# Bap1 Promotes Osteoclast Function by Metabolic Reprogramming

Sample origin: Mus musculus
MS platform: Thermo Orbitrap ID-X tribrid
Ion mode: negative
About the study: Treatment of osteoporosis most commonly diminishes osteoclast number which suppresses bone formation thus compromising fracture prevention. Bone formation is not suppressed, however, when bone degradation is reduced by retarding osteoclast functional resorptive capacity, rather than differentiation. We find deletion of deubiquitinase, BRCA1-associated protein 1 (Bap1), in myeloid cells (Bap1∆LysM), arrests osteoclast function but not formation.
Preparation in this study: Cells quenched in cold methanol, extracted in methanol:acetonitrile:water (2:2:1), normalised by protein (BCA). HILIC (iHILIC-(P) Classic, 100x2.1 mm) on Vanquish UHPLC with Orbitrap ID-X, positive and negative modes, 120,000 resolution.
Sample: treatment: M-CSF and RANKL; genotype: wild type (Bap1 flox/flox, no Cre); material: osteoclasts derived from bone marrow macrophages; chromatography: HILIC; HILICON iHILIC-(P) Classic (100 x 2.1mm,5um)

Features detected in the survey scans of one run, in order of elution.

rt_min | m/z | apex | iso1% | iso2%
11.97 | 187.934 | 8.3e3 | - | -
11.97 | 344.822 | 8.2e3 | - | -
11.97 | 288.875 | 8.2e3 | - | -
11.97 | 100.988 | 8.2e3 | - | -
11.97 | 530.789 | 7.4e3 | - | -
11.97 | 532.775 | 7.0e3 | - | -
11.97 | 488.779 | 6.8e3 | - | -
11.97 | 554.749 | 6.6e3 | - | -
11.97 | 371.846 | 6.5e3 | - | -
11.97 | 440.800 | 6.4e3 | - | -
11.97 | 203.929 | 6.1e3 | - | -
11.97 | 570.722 | 5.7e3 | - | -
11.97 | 300.872 | 5.6e3 | - | -
11.97 | 264.935 | 5.2e3 | - | -
11.97 | 530.796 | 5.2e3 | - | -
11.97 | 546.770 | 5.2e3 | - | -
11.97 | 179.968 | 5.0e3 | - | -
11.97 | 328.867 | 4.9e3 | - | -
11.97 | 594.741 | 4.8e3 | - | -
11.97 | 285.875 | 4.8e3 | - | -
11.97 | 100.988 | 4.7e3 | - | -
11.97 | 532.768 | 4.5e3 | - | -
11.97 | 99.008 | 4.5e3 | - | -
11.97 | 344.880 | 4.5e3 | - | -
11.97 | 160.954 | 4.5e3 | - | -
11.97 | 450.785 | 4.4e3 | - | -
11.97 | 504.759 | 4.2e3 | - | -
11.97 | 198.963 | 4.1e3 | - | -
11.97 | 141.955 | 4.1e3 | - | -
11.97 | 570.788 | 3.7e3 | - | -
11.97 | 424.884 | 3.4e3 | - | -
11.97 | 410.852 | 2.9e3 | - | -
11.97 | 426.827 | 1.8e3 | - | -
12.00 | 304.870 | 2.1e4 | - | -
12.00 | 144.954 | 2.1e4 | - | -
12.00 | 464.765 | 1.7e4 | - | -
12.00 | 464.761 | 1.6e4 | - | -
12.00 | 358.856 | 1.6e4 | - | -
12.00 | 344.824 | 1.3e4 | - | -
12.00 | 196.983 | 1.2e4 | - | -
